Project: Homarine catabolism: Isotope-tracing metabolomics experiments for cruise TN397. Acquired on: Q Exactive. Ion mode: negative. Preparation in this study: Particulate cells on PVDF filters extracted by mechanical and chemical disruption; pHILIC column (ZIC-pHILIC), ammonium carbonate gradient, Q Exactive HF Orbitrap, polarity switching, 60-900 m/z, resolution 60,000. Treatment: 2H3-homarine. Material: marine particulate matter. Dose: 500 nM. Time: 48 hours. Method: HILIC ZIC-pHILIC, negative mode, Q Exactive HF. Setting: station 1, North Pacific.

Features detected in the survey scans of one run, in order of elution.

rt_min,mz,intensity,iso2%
23.13,106.0161,4.2e4,-
23.13,174.0415,4.1e4,-
23.13,109.0226,3.5e4,-
23.15,130.0400,4.4e5,-
23.15,159.0668,3.0e5,-
23.15,116.0243,3.0e5,-
23.15,177.0775,1.8e5,-
23.15,104.0242,1.6e5,-
23.15,188.0572,1.1e5,-
23.15,142.0401,1.1e5,-
23.15,165.0774,8.9e4,-
23.15,200.0573,7.9e4,-
23.15,143.0354,7.5e4,-
23.15,174.0778,5.8e4,-
23.15,103.0290,5.5e4,-
23.15,155.0354,4.8e4,-
23.15,178.0727,4.4e4,-
23.15,185.0463,4.3e4,-
23.15,121.0591,3.9e4,-
23.15,250.9220,3.9e4,-
23.17,146.0544,7.0e4,-
23.17,156.0558,6.6e4,-
23.17,170.0464,4.0e4,-
23.18,88.0392,5.6e4,-
23.18,171.1383,4.7e4,-
23.18,226.0731,3.7e4,-
23.20,61.0272,8.5e4,-
23.20,61.0368,6.6e4,-
23.21,91.0389,7.0e4,-
23.21,128.0455,4.8e4,-
23.21,135.9817,4.7e4,-
23.21,179.9414,3.5e4,-
23.23,112.0393,1.6e5,-
23.23,61.0359,1.1e5,-
23.23,135.0383,7.8e4,-
23.23,83.0320,6.8e4,-
23.23,117.0447,6.8e4,-
23.23,77.0133,5.6e4,-
23.23,76.9688,5.1e4,-
23.23,220.0837,4.9e4,-
23.23,164.0570,4.5e4,-
23.24,108.0556,1.3e5,-
23.24,202.0730,1.3e5,-
23.24,147.0303,1.3e5,-
23.24,114.0550,4.9e4,-
23.26,172.0509,7.5e4,-
23.26,168.0770,6.9e4,-
23.26,221.0678,5.1e4,-
23.26,139.0615,5.0e4,-
23.26,125.0539,4.7e4,-
23.27,155.0354,4.8e4,-
23.27,92.9588,3.4e4,-
23.29,61.9882,5.0e4,-
23.30,174.0414,5.1e4,-
23.30,230.0681,4.6e4,-
23.30,226.8856,3.7e4,-
23.30,82.0162,3.6e4,-
23.32,134.9809,3.2e5,-
23.32,201.0777,9.6e4,-
23.32,181.0725,7.6e4,-
23.32,118.0036,6.6e4,-
23.32,192.0773,6.2e4,-
23.32,121.0033,5.6e4,-
23.32,153.0409,5.1e4,-
23.33,204.0886,7.4e4,-
23.33,228.0887,6.3e4,-
23.33,111.0382,4.1e4,-
23.35,61.0012,3.5e5,-
23.35,76.9968,4.7e4,-
23.35,61.0430,4.7e4,-
23.35,124.0700,3.8e4,-
23.37,120.0192,2.4e5,-
23.37,162.0778,5.2e4,-
23.38,95.0603,8.2e4,-
23.38,214.0805,7.8e4,-
23.38,135.9817,5.8e4,-
23.38,169.0513,5.1e4,-
23.38,158.0715,4.8e4,-
23.40,61.0044,9.0e4,-
23.40,126.0380,4.1e4,-
23.41,61.0085,1.4e5,-
23.41,80.0242,6.5e4,-
23.41,174.9404,5.4e4,-
23.43,135.0554,1.7e5,-
23.43,134.0714,1.2e5,-
23.43,174.0666,1.1e5,-
23.43,159.0303,9.0e4,-
23.43,119.0352,8.7e4,-
23.43,163.0506,7.3e4,-
23.43,207.0883,6.5e4,-
23.43,100.9981,5.6e4,-
23.44,119.0240,4.5e5,-
23.44,111.0553,4.1e5,-
23.44,133.0509,3.6e5,-
23.44,61.0087,1.6e5,-
23.44,124.0142,1.0e5,-
23.44,160.0620,1.0e5,-
23.44,176.0571,8.6e4,-
23.44,68.0242,8.1e4,-
23.44,189.0413,7.4e4,-
23.44,178.0728,6.4e4,-
23.44,220.0837,6.3e4,-
23.44,176.0822,6.1e4,-
23.44,154.0249,6.0e4,-
23.44,103.0290,5.3e4,-
23.44,165.0297,4.7e4,-
23.44,166.0251,4.5e4,-
23.44,151.0252,4.5e4,-
23.44,138.0380,3.6e4,-
23.46,115.0291,8.6e4,-
23.46,122.0713,5.2e4,-
23.47,129.0296,1.9e5,-
23.47,200.0573,7.6e4,-
23.47,196.0721,5.2e4,-
23.47,244.0841,4.9e4,-
23.47,169.0612,4.7e4,-
23.47,157.0610,3.6e4,-
23.49,140.0456,3.5e5,-
23.49,89.0133,2.6e5,-
23.49,94.0035,2.4e5,-
23.49,190.0729,1.1e5,-
23.49,164.0652,6.7e4,-
23.49,185.0463,6.2e4,-
23.49,147.0555,6.0e4,-
23.49,128.0456,5.4e4,-
23.50,117.0197,1.8e5,-
23.50,219.0884,9.8e4,-
23.50,107.0369,7.0e4,-
23.50,108.0444,6.4e4,-
23.50,153.0661,6.0e4,-
23.50,145.0398,5.4e4,-
23.50,164.0572,3.8e4,-
23.52,116.9274,2.3e5,-
23.52,207.9529,5.9e4,-
23.52,132.0386,5.8e4,-
23.54,96.0556,1.5e5,-
23.54,183.0670,3.8e4,-
23.54,114.0549,3.7e4,-
23.55,94.9919,2.6e5,-
23.55,115.0389,1.9e5,-
23.55,111.0077,4.0e4,-
23.58,111.9879,6.0e4,-
23.58,128.0091,4.2e4,-
23.60,61.0174,3.7e5,-
23.60,98.0348,2.5e5,-
23.60,190.0616,8.0e4,-
23.60,214.0802,4.7e4,-
23.60,206.0679,4.2e4,-
23.61,111.0553,3.9e5,-
23.61,232.0838,6.4e4,-
23.61,126.0380,6.0e4,-
23.61,165.0299,4.8e4,-
23.61,144.0194,4.7e4,-
23.61,246.0998,4.0e4,-
23.61,87.0269,3.6e4,-
23.63,120.0192,2.4e5,-
23.63,89.0133,2.0e5,-
23.63,117.0197,1.3e5,-
23.63,79.0290,1.2e5,-
23.63,217.0727,6.8e4,-
23.63,96.0273,5.7e4,-
23.63,66.0165,5.6e4,-
23.63,166.0251,5.5e4,-
23.63,156.9422,4.4e4,-
23.63,146.0462,3.9e4,-
23.64,140.0344,3.8e4,-
23.66,106.0161,5.9e4,-
23.66,84.0443,3.7e4,-
23.69,61.0035,5.9e4,-
23.70,248.9659,5.7e4,-
23.70,198.0225,4.5e4,-
23.70,103.0290,4.1e4,-
23.72,96.9763,4.8e4,-
23.75,168.0771,5.6e4,-
23.75,142.0613,5.6e4,-
23.75,164.0569,4.6e4,-
23.75,139.0616,4.6e4,-
23.75,83.0001,4.3e4,-
23.77,227.0574,4.6e4,-
23.78,191.0933,4.7e4,-
23.80,133.0509,2.6e5,-
23.80,117.0198,8.8e4,-
23.80,199.0620,5.3e4,-
23.80,84.0207,4.6e4,-
23.80,127.0390,4.6e4,-
23.80,195.0520,3.9e4,-
23.81,146.0545,5.4e4,-
23.83,94.9919,3.0e5,-
23.84,153.0661,5.3e4,-
23.87,80.0242,6.8e4,-
23.87,143.0704,4.8e4,-
23.87,97.0283,3.6e4,-
23.90,61.0087,1.7e5,-
23.90,200.0573,5.8e4,-
23.90,226.8850,4.5e4,-
23.90,117.0546,4.4e4,-
23.90,126.0662,4.0e4,-
23.90,112.0267,3.6e4,-
23.92,61.0430,5.2e4,-
23.92,207.0520,4.4e4,-
23.92,115.0026,3.5e4,-
23.94,125.0539,3.9e4,-
23.94,169.0612,3.8e4,-
23.94,153.0491,3.5e4,-
23.97,153.0409,4.4e4,-
23.97,124.0706,3.5e4,-
23.98,123.0189,3.5e5,-
23.98,150.0300,2.8e5,-
23.98,137.0459,1.8e5,-
23.98,106.0160,6.0e4,-
23.98,207.9529,5.4e4,-
23.98,126.0550,4.1e4,-
23.98,87.0269,3.8e4,-
24.00,130.0499,4.2e4,-
24.01,218.0681,6.3e4,-
24.01,176.0571,5.8e4,-
24.01,128.0091,5.7e4,-
24.01,192.0773,5.2e4,-
24.01,248.9658,5.1e4,-
24.01,196.0722,4.1e4,-
24.01,135.9817,4.0e4,-
24.03,138.0380,3.9e4,-
24.04,132.0291,4.3e4,-
24.06,125.0710,6.3e4,-
24.06,117.0200,5.8e4,-
24.06,172.0067,4.1e4,-
24.06,151.0140,3.6e4,-
24.07,61.0360,9.7e4,-
24.09,91.0306,4.9e4,-
24.09,199.1699,3.6e4,-
24.09,171.0405,3.6e4,-
24.10,131.0453,5.2e4,-
24.13,61.9981,8.7e4,-
24.13,83.0001,5.5e4,-
24.13,83.0320,5.3e4,-
24.13,227.0574,4.8e4,-
24.15,140.0456,4.0e5,-
24.15,84.0272,1.8e5,-
24.15,95.0603,5.8e4,-
24.15,198.0226,4.6e4,-
24.15,84.0206,4.5e4,-
24.15,250.9224,3.7e4,-
24.17,143.0353,4.6e4,-
24.17,147.0555,3.8e4,-
24.18,142.0401,5.2e4,-
24.18,96.9763,4.1e4,-
24.20,119.0352,5.8e4,-
24.20,207.0883,5.6e4,-
24.20,102.0267,4.1e4,-
24.21,207.9529,4.8e4,-
24.24,100.0393,2.2e5,-
24.24,96.9589,2.0e5,-
24.24,80.0130,4.9e4,-
24.24,142.0249,4.8e4,-
24.24,161.0825,4.7e4,-
24.24,176.0823,3.9e4,-
24.24,114.0298,3.9e4,-
24.26,138.0380,4.9e4,-
24.26,118.0036,4.1e4,-
24.26,114.0550,4.0e4,-
24.27,61.0174,4.3e5,-
24.27,87.0269,4.3e4,-
24.27,120.9712,4.2e4,-
24.27,152.0343,3.6e4,-
24.29,192.0773,5.2e4,-
24.30,200.0572,3.7e4,-
24.32,94.0287,3.2e5,-
24.32,213.0734,6.1e4,-
24.32,195.0519,5.2e4,-
24.32,75.0187,5.2e4,-
24.32,206.0680,4.6e4,-
24.32,127.0390,4.2e4,-
24.32,126.0662,3.9e4,-
24.32,158.0462,3.7e4,-
24.33,135.9441,3.8e4,-
24.35,109.0226,3.6e4,-
24.37,185.0462,3.7e4,-
24.38,61.0088,1.7e5,-
24.38,228.0697,6.0e4,-
24.38,83.0320,5.8e4,-
24.40,72.9919,3.8e5,-
24.40,160.0620,4.6e4,-
24.41,109.0144,6.3e4,-
24.41,98.0429,4.1e4,-
24.43,156.9423,5.5e4,-
24.43,100.0222,4.1e4,-
24.44,61.0271,9.3e4,-
24.44,172.9761,6.2e4,-
24.44,142.0401,4.0e4,-
24.44,135.9817,3.5e4,-
24.46,112.9844,3.8e4,-
24.46,82.0161,3.8e4,-
24.46,184.0721,3.5e4,-
24.47,153.0661,6.4e4,-
24.47,152.9827,3.7e4,-
24.47,119.0603,3.6e4,-
24.49,143.0704,5.7e4,-
24.49,199.1699,4.3e4,-
24.49,171.0404,3.6e4,-
24.54,61.0018,1.9e5,-
24.54,115.0026,4.8e4,-
24.57,130.0500,4.4e4,-
24.57,109.0225,4.2e4,-
24.58,93.0334,3.1e5,-
24.58,61.0430,5.4e4,-
24.58,172.0508,5.2e4,-
24.58,119.0352,5.2e4,-
24.58,166.0251,4.4e4,-
24.58,114.0298,4.4e4,-
24.58,77.0134,4.2e4,-
24.60,115.0057,3.5e4,-
24.61,61.0041,6.5e4,-
24.61,174.9405,4.3e4,-
24.61,165.0492,3.7e4,-
24.63,117.0180,1.7e5,-
24.63,115.0291,5.2e4,-
24.63,84.0443,4.6e4,-
24.63,172.0067,4.4e4,-
24.63,144.0193,4.1e4,-
24.64,143.1068,1.7e5,-
24.64,248.9659,5.1e4,-
24.64,120.9713,5.0e4,-
24.64,114.0380,4.3e4,-
24.66,117.0546,5.1e4,-
24.66,99.0439,4.5e4,-
24.66,127.0390,4.2e4,-
24.66,139.0615,4.2e4,-
24.66,184.0622,3.6e4,-
24.67,61.0174,4.3e5,-
24.67,213.0734,7.4e4,-
24.67,61.9882,7.0e4,-
24.67,214.0816,6.9e4,-
24.67,165.0774,5.8e4,-
24.67,160.0620,5.3e4,-
24.67,117.0447,4.7e4,-
24.67,161.0349,3.5e4,-
24.69,61.0088,1.3e5,-
24.69,112.9845,3.5e4,-
24.71,128.0090,4.9e4,-
24.71,111.0076,4.9e4,-
24.71,122.0430,3.8e4,-
24.74,185.0463,3.5e4,-
24.77,207.0521,4.2e4,-
24.77,171.0403,4.1e4,-
24.77,164.0652,3.9e4,-
24.78,157.0611,4.4e4,-
24.78,207.0882,4.3e4,-
24.80,126.0186,1.2e5,-
24.80,91.0305,4.8e4,-
24.80,109.0284,4.2e4,-
24.81,95.0603,6.1e4,-
24.81,200.0574,4.8e4,-
24.81,124.0651,3.7e4,-
24.83,123.0189,3.7e5,-
24.83,199.0620,6.2e4,-
24.83,118.0036,6.0e4,-
24.86,98.0348,2.5e5,-
24.86,61.0044,6.8e4,-
24.87,219.0882,3.9e4,-
24.89,61.0273,7.2e4,-
24.89,156.9423,5.4e4,-
24.89,71.0238,4.3e4,-
24.89,132.0291,4.1e4,-
24.91,119.0240,4.5e5,-
24.91,82.0399,4.3e5,-
24.91,186.0780,4.3e4,-
24.92,102.0185,1.9e5,-
24.92,169.0612,5.1e4,-
24.92,192.0774,3.9e4,-
24.95,84.0079,3.5e5,-
24.95,85.0395,1.8e5,-
